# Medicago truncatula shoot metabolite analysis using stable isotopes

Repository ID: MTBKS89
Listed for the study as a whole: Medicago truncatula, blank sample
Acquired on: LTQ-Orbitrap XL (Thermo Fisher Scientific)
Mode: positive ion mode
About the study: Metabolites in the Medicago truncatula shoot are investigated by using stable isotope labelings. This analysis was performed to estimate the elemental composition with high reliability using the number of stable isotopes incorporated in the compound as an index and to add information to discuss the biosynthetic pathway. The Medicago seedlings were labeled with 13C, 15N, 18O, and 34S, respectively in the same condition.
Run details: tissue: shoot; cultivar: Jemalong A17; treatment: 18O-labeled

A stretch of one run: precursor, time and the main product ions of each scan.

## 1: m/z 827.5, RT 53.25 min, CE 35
Peak m/z   Height
331.3      8
519.5      60
520.4      19
549.3      100
550.4      34
551.4      5
809.6      10
810.6      8

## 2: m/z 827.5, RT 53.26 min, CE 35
Peak m/z   Height
519.4      86
520.4      39
549.4      46
550.3      73
551.5      100
662.5      35
701.9      27
702.5      44
743.4      47
811.6      81

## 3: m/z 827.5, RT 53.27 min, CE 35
Peak m/z   Height
331.2      12
519.4      56
520.4      15
529.4      7
549.4      100
550.4      24
611.5      6
763.5      9
809.6      16
810.6      7

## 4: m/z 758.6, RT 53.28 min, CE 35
Peak m/z   Height
501.5      34
558.7      30
600.6      36
669.4      35
673.5      33
697.8      33
699.0      29
699.7      31
739.6      100
740.6      32

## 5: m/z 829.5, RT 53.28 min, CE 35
Peak m/z   Height
519.4      96
520.5      44
549.4      52
550.5      69
551.4      100
662.5      53
702.5      62
703.5      43
743.5      71
811.6      93

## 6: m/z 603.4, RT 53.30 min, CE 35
Peak m/z   Height
223.2      55
325.3      22
391.3      27
393.3      24
421.5      22
433.4      24
511.5      25
557.6      30
583.5      52
585.6      100

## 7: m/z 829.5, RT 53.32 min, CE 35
Peak m/z   Height
519.4      96
520.5      40
550.6      48
551.4      99
662.5      37
702.5      81
703.5      100
743.5      97
783.6      28
811.6      96

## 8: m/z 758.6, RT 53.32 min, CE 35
Peak m/z   Height
349.4      49
670.0      51
683.7      33
695.9      29
697.7      99
698.9      38
699.8      46
712.5      37
739.5      68
740.4      100

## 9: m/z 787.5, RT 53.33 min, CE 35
Peak m/z   Height
509.4      97
519.4      100

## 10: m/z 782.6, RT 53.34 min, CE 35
Peak m/z   Height
285.5      13
544.9      12
603.7      20
708.6      23
722.6      38
723.6      100
737.6      19
747.1      26
750.5      14
764.4      33

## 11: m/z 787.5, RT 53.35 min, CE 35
Peak m/z   Height
509.5      95
510.5      23
519.5      100
520.5      28
677.1      8

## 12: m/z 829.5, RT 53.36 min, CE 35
Peak m/z   Height
519.4      74
550.5      16
551.5      50
662.3      16
702.5      33
703.5      100
742.5      29
743.5      56
783.5      47
811.6      55

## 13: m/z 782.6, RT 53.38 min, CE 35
Peak m/z   Height
585.7      16
599.6      16
603.6      58
666.4      16
697.1      20
710.6      21
723.2      100
736.7      23
764.3      21
765.1      19

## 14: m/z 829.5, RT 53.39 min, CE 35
Peak m/z   Height
519.4      87
551.4      54
702.4      32
703.5      100
704.5      31
742.6      37
743.5      61
783.5      73
784.6      31
811.5      75

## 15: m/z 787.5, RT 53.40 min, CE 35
Peak m/z   Height
509.4      86
519.4      100

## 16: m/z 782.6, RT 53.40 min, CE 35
Peak m/z   Height
390.6      15
519.3      22
599.5      29
603.6      36
697.5      26
723.6      100
724.8      22
737.2      16
746.9      24
764.5      25

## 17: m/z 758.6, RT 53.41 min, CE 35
Peak m/z   Height
521.2      25
669.5      37
697.7      53
699.5      57
700.7      48
712.0      29
712.7      33
739.6      100
740.7      50
741.9      27

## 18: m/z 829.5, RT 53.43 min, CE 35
Peak m/z   Height
519.4      82
551.5      50
703.5      77
742.5      53
743.5      68
759.5      30
783.6      100
784.5      47
811.6      86
812.6      37

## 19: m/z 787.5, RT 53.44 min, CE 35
Peak m/z   Height
509.4      85
519.4      100

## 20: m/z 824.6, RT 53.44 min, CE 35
Peak m/z   Height
335.4      33
567.4      100
568.4      30
569.4      25
611.5      26
695.9      22
699.8      22
739.4      21
777.8      22
805.8      67

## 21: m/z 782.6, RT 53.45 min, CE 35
Peak m/z   Height
489.6      18
519.2      31
599.6      24
603.5      22
684.5      17
697.7      21
722.5      23
723.5      100
764.5      26
765.6      54

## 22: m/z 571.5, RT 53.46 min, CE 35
Peak m/z   Height
535.5      9
553.4      100

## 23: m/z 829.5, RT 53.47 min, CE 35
Peak m/z   Height
519.4      56
551.4      36
703.6      54
741.7      30
742.6      48
743.5      42
783.6      100
784.6      37
811.5      53
812.5      36

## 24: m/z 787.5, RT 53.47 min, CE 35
Peak m/z   Height
509.4      79
519.4      100

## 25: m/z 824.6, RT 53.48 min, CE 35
Peak m/z   Height
335.4      21
497.5      30
567.4      100
568.3      23
569.6      22
611.5      48
683.3      25
695.4      24
805.7      77
806.7      24

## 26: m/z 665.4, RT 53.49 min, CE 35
Peak m/z   Height
315.2      100
317.3      12
371.3      95
373.3      25
552.3      5
553.5      9
591.2      5
608.4      14
646.5      6
647.5      10

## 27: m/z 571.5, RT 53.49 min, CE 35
Peak m/z   Height
534.9      5
535.5      10
553.0      23
553.6      100

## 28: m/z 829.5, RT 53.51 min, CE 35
Peak m/z   Height
519.3      46
551.6      36
703.5      51
741.7      31
742.5      49
743.5      38
783.6      100
784.5      36
811.6      51
812.6      35

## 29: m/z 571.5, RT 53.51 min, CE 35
Peak m/z   Height
535.4      12
553.5      100

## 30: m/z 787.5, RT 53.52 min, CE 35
Peak m/z   Height
509.5      67
519.4      100

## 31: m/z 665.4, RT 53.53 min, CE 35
Peak m/z   Height
315.3      100
317.3      11
371.4      93
373.2      18
553.4      13
591.5      7
607.4      4
608.4      10
609.4      13
647.5      11

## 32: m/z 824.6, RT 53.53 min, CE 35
Peak m/z   Height
349.5      45
497.4      33
567.5      100
568.5      99
569.6      85
764.5      30
777.9      43
778.9      31
805.7      67
806.6      80

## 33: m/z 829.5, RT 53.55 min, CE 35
Peak m/z   Height
519.5      47
551.3      45
703.6      58
741.6      28
742.5      56
743.4      28
783.5      100
784.6      41
811.6      47
812.6      27

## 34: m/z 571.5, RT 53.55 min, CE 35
Peak m/z   Height
535.4      12
552.7      10
553.5      100

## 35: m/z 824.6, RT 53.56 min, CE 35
Peak m/z   Height
489.3      29
497.4      43
567.4      100
568.5      85
611.5      48
696.2      27
764.0      31
778.8      24
805.9      24
806.7      33

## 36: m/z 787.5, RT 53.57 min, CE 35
Peak m/z   Height
509.5      70
519.4      100

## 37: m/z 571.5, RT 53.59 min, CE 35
Peak m/z   Height
534.4      5
535.5      12
552.5      50
553.5      100
554.5      29

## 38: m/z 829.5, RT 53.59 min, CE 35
Peak m/z   Height
519.4      54
551.4      68
703.5      57
741.6      33
742.5      54
759.5      33
782.9      11
783.6      100
810.6      11
811.6      69

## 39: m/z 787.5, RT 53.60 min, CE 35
Peak m/z   Height
509.4      67
519.3      100

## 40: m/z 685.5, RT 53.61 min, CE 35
Peak m/z   Height
317.3      41
333.3      24
335.3      57
373.4      49
391.3      100
571.5      18
585.7      20
627.7      18
666.7      21
667.7      25

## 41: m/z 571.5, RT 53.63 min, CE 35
Peak m/z   Height
534.3      7
535.4      14
552.5      57
553.5      100
554.5      29

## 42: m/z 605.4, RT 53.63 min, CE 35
Peak m/z   Height
223.2      15
225.1      27
381.2      11
421.4      13
447.4      15
513.0      46
513.6      100
585.4      66
586.6      18
587.5      37

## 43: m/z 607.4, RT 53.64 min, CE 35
Peak m/z   Height
225.1      15
395.4      11
449.4      10
495.5      14
514.3      16
515.4      100
551.5      21
586.5      12
587.5      47
589.5      11

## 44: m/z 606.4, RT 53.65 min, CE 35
Peak m/z   Height
223.3      17
225.0      26
513.5      68
514.5      100
526.4      33
547.5      14
585.5      47
586.5      67
587.5      26
588.4      27

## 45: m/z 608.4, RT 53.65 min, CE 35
Peak m/z   Height
225.2      22
356.5      22
381.3      15
515.4      100
516.5      70
528.4      23
552.4      17
587.4      77
588.4      61
589.5      13

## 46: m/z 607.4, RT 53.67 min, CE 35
Peak m/z   Height
225.2      24
513.5      62
514.6      40
515.5      100
516.5      24
526.4      50
585.4      35
586.4      27
587.5      51
588.5      41

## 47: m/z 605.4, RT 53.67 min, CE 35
Peak m/z   Height
223.1      12
225.3      12
237.1      7
393.4      7
421.2      8
512.6      13
513.4      100
585.5      47
586.6      10
587.5      20

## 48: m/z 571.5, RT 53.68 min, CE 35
Peak m/z   Height
535.4      11
552.6      15
553.5      100

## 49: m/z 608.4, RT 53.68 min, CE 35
Peak m/z   Height
225.3      29
356.4      23
496.6      17
515.5      87
516.4      100
528.5      32
552.4      27
568.6      13
587.5      46
588.5      68

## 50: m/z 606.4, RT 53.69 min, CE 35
Peak m/z   Height
223.3      23
225.3      15
354.3      14
513.4      72
514.4      100
526.5      17
585.5      57
586.5      58
587.6      36
588.5      26

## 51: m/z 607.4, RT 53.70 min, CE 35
Peak m/z   Height
223.2      19
225.2      32
513.4      94
514.4      44
515.4      100
526.4      47
585.5      36
586.5      21
587.5      64
588.5      32

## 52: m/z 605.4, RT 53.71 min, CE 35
Peak m/z   Height
223.2      10
225.3      11
447.4      9
512.8      22
513.5      100
565.6      7
584.7      8
585.5      47
586.7      13
587.5      18

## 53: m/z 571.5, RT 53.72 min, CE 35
Peak m/z   Height
281.4      4
535.5      12
552.9      23
553.5      100

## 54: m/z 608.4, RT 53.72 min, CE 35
Peak m/z   Height
225.2      23
356.4      20
381.3      14
515.4      100
516.4      68
528.4      17
551.2      16
552.3      16
587.5      59
588.5      52

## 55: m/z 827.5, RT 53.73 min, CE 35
Peak m/z   Height
331.3      7
519.4      46
531.4      5
549.3      13
729.5      10
809.5      100

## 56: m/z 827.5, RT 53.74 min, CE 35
Peak m/z   Height
331.4      11
519.4      46
520.4      11
531.4      6
549.4      13
729.5      9
730.6      5
809.6      100
810.6      40

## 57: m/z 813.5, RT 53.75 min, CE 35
Peak m/z   Height
519.4      100
535.4      45

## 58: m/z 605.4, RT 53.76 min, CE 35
Peak m/z   Height
225.3      15
381.3      8
495.4      9
514.4      20
515.5      100
547.4      9
551.3      28
567.6      10
586.5      16
587.5      55

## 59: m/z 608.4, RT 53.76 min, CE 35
Peak m/z   Height
225.3      26
243.2      14
356.3      25
515.5      100
516.5      90
528.4      34
551.5      13
552.2      29
587.5      68
588.5      65

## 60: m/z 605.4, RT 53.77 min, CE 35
Peak m/z   Height
223.2      14
225.3      12
421.2      10
512.9      39
513.6      100
545.6      10
584.6      12
585.5      56
586.7      11
587.5      27

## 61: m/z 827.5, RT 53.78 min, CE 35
Peak m/z   Height
331.3      14
519.4      57
520.4      14
531.4      9
549.3      19
550.3      6
729.5      10
809.0      7
809.6      100
810.5      53

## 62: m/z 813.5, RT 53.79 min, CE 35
Peak m/z   Height
519.4      100
520.4      4
535.3      43

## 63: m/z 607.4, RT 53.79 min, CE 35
Peak m/z   Height
225.3      26
381.4      10
495.3      17
514.6      28
515.6      100
551.4      29
567.5      12
586.4      15
587.5      62
588.5      9

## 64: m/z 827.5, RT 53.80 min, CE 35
Peak m/z   Height
331.3      13
519.4      58
520.4      18
531.4      7
549.4      25
550.4      8
729.5      10
769.6      5
809.6      100
810.5      69

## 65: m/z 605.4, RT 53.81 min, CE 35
Peak m/z   Height
223.2      9
225.1      12
333.4      7
393.4      7
447.5      7
513.4      100
545.6      10
585.5      39
586.4      6
587.5      22

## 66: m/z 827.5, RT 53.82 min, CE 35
Peak m/z   Height
331.4      10
519.5      56
520.4      11
531.4      9
549.3      28
729.7      9
769.5      8
770.5      5
809.5      100
810.6      49

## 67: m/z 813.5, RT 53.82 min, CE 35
Peak m/z   Height
519.4      100
535.4      52

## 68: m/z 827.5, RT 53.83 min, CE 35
Peak m/z   Height
331.4      12
519.4      45
520.4      17
531.3      8
549.4      29
550.4      10
729.5      8
769.6      9
809.6      100
810.5      63

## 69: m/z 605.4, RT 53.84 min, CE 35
Peak m/z   Height
225.3      18
283.3      9
381.4      12
495.4      14
514.7      21
515.5      100
551.3      37
567.5      10
586.4      18
587.4      52

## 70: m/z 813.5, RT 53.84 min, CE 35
Peak m/z   Height
519.4      100
520.5      36
535.4      63
536.4      23

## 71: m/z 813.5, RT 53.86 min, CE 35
Peak m/z   Height
519.4      100
520.5      22
535.4      69
536.4      17

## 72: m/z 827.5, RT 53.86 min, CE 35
Peak m/z   Height
331.3      7
519.4      37
531.4      10
549.4      32
729.6      9
769.6      13
809.5      100

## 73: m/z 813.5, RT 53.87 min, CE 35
Peak m/z   Height
519.4      100
520.4      40
535.4      74
536.4      30

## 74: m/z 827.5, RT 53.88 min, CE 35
Peak m/z   Height
331.3      11
519.4      44
520.4      16
531.3      12
549.4      48
550.5      15
769.5      14
770.5      10
809.6      100
810.6      62

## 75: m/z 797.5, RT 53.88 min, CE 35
Peak m/z   Height
519.4      100

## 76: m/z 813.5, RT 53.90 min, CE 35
Peak m/z   Height
519.4      100
520.5      23
535.3      83
536.4      21

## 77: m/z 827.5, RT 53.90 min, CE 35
Peak m/z   Height
331.4      5
519.4      29
531.4      12
549.4      34
729.6      8
769.5      14
809.5      100

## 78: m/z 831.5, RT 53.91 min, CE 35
Peak m/z   Height
333.3      7
521.4      100
551.4      57
552.3      6
733.5      6
773.6      5
812.5      10
813.6      5

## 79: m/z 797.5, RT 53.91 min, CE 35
Peak m/z   Height
519.4      100

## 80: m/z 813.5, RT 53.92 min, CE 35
Peak m/z   Height
519.4      100
520.4      45
535.4      79
536.4      33

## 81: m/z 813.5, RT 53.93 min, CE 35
Peak m/z   Height
519.4      100
520.5      22
535.4      76
536.5      20

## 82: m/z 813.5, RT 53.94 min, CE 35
Peak m/z   Height
519.4      100
520.4      34
535.4      78
536.4      28

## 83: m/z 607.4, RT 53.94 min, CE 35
Peak m/z   Height
225.2      11
381.2      11
449.5      10
495.3      13
514.6      34
515.5      100
551.3      21
567.4      12
586.5      19
587.5      51

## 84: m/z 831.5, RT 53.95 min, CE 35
Peak m/z   Height
333.3      8
521.4      100
522.5      6
551.4      55
552.4      6
733.7      4
773.5      9
812.6      5
813.7      4

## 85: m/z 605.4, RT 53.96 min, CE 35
Peak m/z   Height
209.2      6
223.1      11
225.3      9
283.4      10
512.6      23
513.5      100
545.6      8
585.5      45
586.6      10
587.5      21

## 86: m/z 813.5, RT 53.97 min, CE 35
Peak m/z   Height
519.4      100
520.4      24
535.4      57
536.4      15
743.5      5

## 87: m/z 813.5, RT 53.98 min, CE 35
Peak m/z   Height
519.4      100
520.4      25
535.4      60
536.4      16

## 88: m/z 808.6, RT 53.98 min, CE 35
Peak m/z   Height
496.7      52
548.4      42
660.8      80
666.4      48
727.5      49
748.6      83
749.3      94
752.0      48
785.8      47
790.4      100

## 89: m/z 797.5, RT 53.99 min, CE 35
Peak m/z   Height
519.4      100

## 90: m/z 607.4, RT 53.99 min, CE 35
Peak m/z   Height
225.2      18
283.3      8
395.4      8
495.5      11
514.6      42
515.5      100
551.5      14
567.5      8
586.5      20
587.5      62

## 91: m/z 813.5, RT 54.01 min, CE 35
Peak m/z   Height
519.4      100
520.4      24
535.3      46
536.4      11
743.5      4

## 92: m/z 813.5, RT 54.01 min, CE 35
Peak m/z   Height
519.4      100
520.4      33
535.4      55
536.4      19
743.5      4

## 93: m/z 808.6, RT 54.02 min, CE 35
Peak m/z   Height
370.8      69
633.7      82
657.3      54
667.0      74
745.6      87
748.8      75
749.5      67
762.5      75
789.9      52
790.6      100

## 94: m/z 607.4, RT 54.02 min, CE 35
Peak m/z   Height
225.2      18
283.1      10
395.4      10
514.6      38
515.5      100
547.4      11
551.2      20
586.5      16
587.5      57
589.6      10

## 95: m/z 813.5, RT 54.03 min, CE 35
Peak m/z   Height
519.4      70
520.4      100
521.4      43
535.3      31
536.4      48
537.4      25
744.5      7
745.6      4

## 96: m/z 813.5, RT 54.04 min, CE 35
Peak m/z   Height
519.4      100
520.4      26
535.4      53
536.5      12
743.5      6

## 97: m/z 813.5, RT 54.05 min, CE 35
Peak m/z   Height
519.5      100
520.4      33
535.4      50
536.4      14

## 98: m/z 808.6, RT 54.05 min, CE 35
Peak m/z   Height
283.0      42
518.8      29
533.6      36
566.5      28
667.4      55
718.5      34
748.6      64
750.0      32
786.7      57
790.7      100

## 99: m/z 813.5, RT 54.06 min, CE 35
Peak m/z   Height
519.5      69
520.4      100
521.4      39
535.4      34
536.4      49
537.4      22
744.5      6

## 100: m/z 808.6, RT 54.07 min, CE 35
Peak m/z   Height
517.2      37
519.6      35
675.2      36
721.3      41
723.7      32
745.4      35
749.7      55
751.7      35
763.4      49
791.6      100

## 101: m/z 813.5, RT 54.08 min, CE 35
Peak m/z   Height
519.4      100
520.4      22
535.4      56
536.5      12
743.5      5

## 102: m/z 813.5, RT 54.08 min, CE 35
Peak m/z   Height
519.4      100
520.4      27
535.4      51
536.4      17
743.5      4

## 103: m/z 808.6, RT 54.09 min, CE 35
Peak m/z   Height
564.5      33
659.6      30
666.3      35
676.2      30
727.6      27
746.0      39
749.6      31
762.9      59
790.4      100
792.1      41

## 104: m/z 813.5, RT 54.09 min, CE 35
Peak m/z   Height
519.4      76
520.4      100
521.5      45
535.4      40
536.5      63
537.4      30
744.6      5
745.5      4

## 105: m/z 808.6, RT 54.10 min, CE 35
Peak m/z   Height
481.3      50
517.1      38
519.5      44
605.4      36
623.6      27
667.5      27
719.8      33
749.6      32
763.5      100
791.7      47

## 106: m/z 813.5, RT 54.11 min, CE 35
Peak m/z   Height
519.4      100
520.4      24
535.4      68
536.4      18
743.5      5

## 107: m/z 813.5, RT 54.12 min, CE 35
Peak m/z   Height
519.4      100
520.4      34
535.4      68
536.4      23

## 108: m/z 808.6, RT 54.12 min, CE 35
Peak m/z   Height
362.5      59
444.5      71
468.5      61
535.5      96
618.7      56
666.4      78
745.4      65
763.3      100
790.2      90
791.7      67

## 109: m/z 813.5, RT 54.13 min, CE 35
Peak m/z   Height
519.4      66
520.4      100
521.4      48
535.3      52
536.4      73
537.4      41
744.5      6
745.5      4

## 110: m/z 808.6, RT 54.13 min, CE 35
Peak m/z   Height
385.2      18
571.6      19
679.6      23
735.6      24
746.5      19
749.5      62
763.5      24
765.7      23
777.3      20
791.6      100

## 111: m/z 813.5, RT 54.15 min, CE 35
Peak m/z   Height
519.4      100
520.4      22
535.4      83
536.3      20
743.5      4

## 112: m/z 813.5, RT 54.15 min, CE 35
Peak m/z   Height
519.4      100
520.4      36
535.4      93
536.4      33
743.6      4

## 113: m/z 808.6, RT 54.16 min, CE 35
Peak m/z   Height
466.3      43
487.4      46
519.4      46
552.6      39
597.6      50
638.6      55
730.8      96
762.7      42
763.5      79
790.7      100

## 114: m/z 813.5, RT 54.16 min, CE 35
Peak m/z   Height
519.5      72
520.4      100
521.4      49
535.4      75
536.4      99
537.4      53
744.6      7
745.6      5

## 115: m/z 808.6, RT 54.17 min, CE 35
Peak m/z   Height
419.5      24
519.5      33
553.5      28
595.4      24
637.6      45
679.2      26
763.6      39
790.1      24
791.6      100
792.7      27

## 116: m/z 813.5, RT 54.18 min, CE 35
Peak m/z   Height
519.4      85
520.4      21
535.4      100
536.4      24

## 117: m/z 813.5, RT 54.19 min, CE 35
Peak m/z   Height
519.4      83
520.4      22
535.3      100
536.4      28
743.5      4

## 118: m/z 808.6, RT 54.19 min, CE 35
Peak m/z   Height
381.7      44
553.4      72
666.6      63
734.5      62
748.5      85
749.6      63
765.1      65
789.6      80
790.7      100
808.7      47
